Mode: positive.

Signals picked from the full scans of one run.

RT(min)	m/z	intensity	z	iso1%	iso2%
14.14	600.382	8.4e1	-	-	-
14.15	279.217	9.6e2	-	-	-
14.15	335.137	4.1e2	-	-	-
14.16	280.229	2.5e2	-	-	-
14.16	337.133	1.7e2	1	29	22
14.16	333.137	9.8e1	1	25	-
14.16	261.216	9.6e1	-	-	-
14.22	733.396	3.6e3	1	41	12
14.22	531.366	2.6e3	1	40	10
14.22	711.416	1.7e3	1	43	12
14.22	549.379	1.2e3	1	40	-
14.22	728.441	6.6e2	1	42	15
14.22	739.372	6.0e2	2	77	-
14.22	756.471	4.7e2	1	49	14
14.22	742.451	4.7e2	1	45	16
14.22	497.281	4.4e2	1	36	-
14.22	335.244	3.9e2	1	29	-
14.22	693.410	2.5e2	1	45	-
14.22	1095.072	2.1e2	2	100	-
14.22	1443.789	1.9e2	1	73	51
14.22	271.075	1.7e2	-	-	-
14.22	707.349	1.4e2	-	-	-
14.22	738.374	1.2e2	2	96	-
14.22	806.330	1.2e2	1	50	-
14.22	811.463	9.7e1	-	-	-
14.22	384.174	3.8e2	-	-	-
14.22	813.331	1.8e2	-	-	-
14.22	667.337	1.2e2	1	35	-
14.22	815.335	9.0e1	-	-	-
14.23	385.673	8.7e1	-	-	-
14.25	814.345	8.9e1	-	-	-
14.27	551.392	9.7e1	-	-	-
14.27	271.183	2.6e2	1	15	-
14.27	385.175	2.1e2	1	25	-
14.27	353.258	1.4e2	-	-	-
14.27	1095.060	1.2e2	-	-	-
14.27	352.307	1.2e2	-	-	-
14.27	736.391	9.4e1	-	-	-
14.27	551.384	9.0e1	-	-	-
14.28	384.677	1.8e2	-	-	-
14.28	337.261	1.5e2	-	-	-
14.28	433.219	1.3e2	-	-	-
14.28	767.331	1.3e2	-	-	-
14.29	672.379	1.1e2	1	66	-
14.29	355.269	1.1e2	-	-	-
14.30	633.371	3.9e2	1	40	-
14.30	583.374	2.4e2	-	-	-
14.30	263.229	1.4e2	1	25	-
14.31	600.375	2.0e3	1	52	15
14.31	599.369	4.2e2	-	-	-
14.31	617.376	3.6e2	1	48	12
14.31	615.366	1.7e2	-	-	-
14.31	581.360	1.3e2	1	38	-
14.41	447.223	1.3e3	-	-	-
14.41	465.232	1.3e3	1	27	6
14.41	505.222	5.5e2	-	-	-
14.41	539.158	3.4e2	1	33	42
14.41	965.460	2.7e2	1	54	20
14.41	483.248	1.2e2	1	32	-
14.41	312.251	9.9e1	-	-	-
14.42	1021.375	1.2e2	1	60	63
14.42	271.087	9.6e1	-	-	-
14.43	311.246	4.0e2	-	-	-
14.43	448.230	3.4e2	-	-	-
14.43	987.441	1.4e2	-	-	-
14.43	537.160	8.5e1	-	-	-
14.44	270.087	2.1e2	2	33	-
14.45	506.225	1.4e2	-	-	-
14.47	987.433	1.1e2	-	-	-
14.47	271.084	9.5e1	2	33	-
14.52	763.400	1.7e2	1	48	-
14.61	257.263	9.3e1	-	-	-
14.62	256.256	3.8e2	-	-	-
14.66	637.260	1.3e3	1	37	8
14.66	659.245	3.1e2	-	-	-
14.66	682.317	1.2e2	-	-	-
14.66	737.316	1.1e2	-	-	-
14.68	731.381	4.4e2	1	45	13
14.68	726.423	1.3e2	-	-	-
14.69	529.357	2.3e2	1	32	-
14.75	314.264	1.1e2	1	21	-
14.77	313.260	4.2e2	-	-	-
14.78	302.967	8.5e1	-	-	-
14.82	873.450	1.4e2	1	54	-
14.82	507.239	2.5e2	-	-	-
14.83	467.253	9.4e1	1	28	-
14.87	282.269	3.7e2	1	26	-
14.91	541.172	1.3e2	-	-	-
14.97	354.321	1.9e2	1	26	-
14.98	376.301	2.2e2	-	-	-
14.99	337.154	3.9e2	-	-	-
14.99	339.149	1.6e2	-	-	-
15.00	263.232	9.9e1	-	-	-
15.03	336.312	1.2e2	-	-	-
15.08	735.412	4.4e2	1	44	12
15.08	533.388	1.1e2	-	-	-
15.08	140.996	9.8e1	-	-	-
15.09	308.284	1.5e2	-	-	-
15.10	111.020	7.9e2	-	-	-
15.11	111.525	1.6e2	-	-	-
15.12	143.964	1.2e2	-	-	-
15.12	141.986	9.4e1	-	-	-
15.14	139.991	2.3e2	-	-	-
15.17	112.522	1.0e2	-	-	-
15.19	112.019	4.4e2	-	-	-
15.21	113.020	1.1e2	-	-	-
15.23	184.985	1.5e2	-	-	-
15.24	184.985	1.3e2	-	-	-
15.25	829.449	1.5e2	1	53	-
15.26	182.968	8.7e1	-	-	-
15.28	100.514	2.4e2	-	-	-
15.28	141.974	1.6e2	-	-	-
15.31	593.235	1.1e3	1	46	11
15.37	182.967	8.8e1	-	-	-
15.48	141.984	8.6e1	-	-	-
15.49	729.364	9.9e1	-	-	-
15.52	441.295	1.0e2	-	-	-
15.58	593.233	1.1e2	1	32	-
15.58	617.377	1.3e2	1	44	-
15.59	600.377	2.0e2	1	55	-
15.60	599.372	1.5e2	-	-	-
15.66	937.512	2.2e2	1	58	21
15.68	571.363	2.9e2	-	-	-
15.69	572.358	1.3e2	-	-	-
15.73	566.521	8.5e1	-	-	-
15.79	395.201	2.8e2	1	26	-
15.79	580.542	9.2e1	-	-	-
15.80	397.189	1.6e2	1	31	-
15.80	607.381	1.2e2	-	-	-
15.80	566.531	8.8e1	-	-	-
15.80	592.538	8.5e1	-	-	-
15.81	564.512	8.4e1	-	-	-
15.86	711.413	2.3e2	1	45	-
15.89	578.525	8.8e1	-	-	-
15.93	566.532	9.0e1	-	-	-
15.94	813.450	3.3e2	1	45	15
15.95	578.529	9.2e1	-	-	-
15.96	284.280	9.0e2	-	-	-
15.96	285.290	2.4e2	-	-	-
15.98	599.377	1.2e2	-	-	-
15.99	617.383	9.1e1	-	-	-
16.00	600.373	1.6e2	1	49	-
16.01	665.341	1.7e2	1	42	-
16.01	250.172	9.2e1	-	-	-
16.02	367.266	7.6e2	1	27	5
16.02	293.273	2.5e2	-	-	-
16.02	349.260	1.8e2	-	-	-
16.02	389.249	1.3e2	-	-	-
16.02	620.569	1.1e2	-	-	-
16.02	619.567	1.1e2	-	-	-
16.03	310.275	2.2e3	-	-	-
16.04	592.538	8.9e1	-	-	-
16.05	222.145	8.5e1	-	-	-
16.11	592.548	8.7e1	-	-	-
16.13	566.532	8.7e1	-	-	-
16.13	580.542	8.9e1	-	-	-
16.17	608.570	8.6e1	-	-	-
16.18	337.315	4.6e2	-	-	-
16.18	338.324	8.8e1	-	-	-
16.18	594.554	8.5e1	-	-	-
16.19	319.288	3.4e2	1	29	-
16.19	290.198	1.1e2	-	-	-
16.35	101.076	1.5e2	-	-	-
16.41	610.145	3.8e2	1	60	51
16.41	624.160	9.7e1	-	-	-
16.43	793.513	9.1e1	-	-	-
16.48	813.450	1.3e2	1	41	-
16.53	324.314	1.9e2	-	-	-
16.65	803.482	3.1e2	1	60	-
16.66	413.241	1.4e3	-	-	-
16.66	391.266	5.1e2	1	35	-
16.66	149.026	1.7e2	1	11	-
16.66	415.251	8.4e1	-	-	-
16.68	393.280	3.3e2	1	24	-
16.79	536.128	2.0e3	1	56	41
16.79	539.130	3.2e2	-	-	-
16.79	550.149	1.6e2	1	49	42
16.79	541.087	1.0e3	1	54	34
16.80	519.110	1.0e2	1	51	-
16.90	413.245	1.3e2	-	-	-
16.91	578.525	8.4e1	-	-	-
16.97	957.483	1.7e2	1	70	-
16.99	250.170	4.3e2	-	-	-
16.99	228.190	2.0e2	-	-	-
16.99	340.520	1.5e2	-	-	-
16.99	697.611	1.4e2	1	54	-
17.00	675.628	3.8e3	1	52	14
17.00	338.287	2.6e3	-	-	-
17.00	338.860	1.7e3	-	-	-
17.00	340.015	8.6e2	-	-	-
17.00	321.301	7.7e2	1	29	5
17.00	340.767	6.0e2	-	-	-
17.00	339.870	5.9e2	-	-	-
17.00	406.305	5.0e2	1	29	8
17.00	339.639	4.2e2	1	28	-
17.00	341.287	3.1e2	-	-	-
17.00	340.913	2.7e2	-	-	-
17.00	340.153	2.6e2	-	-	-
17.00	341.144	2.3e2	-	-	-
17.00	266.167	2.1e2	-	-	-
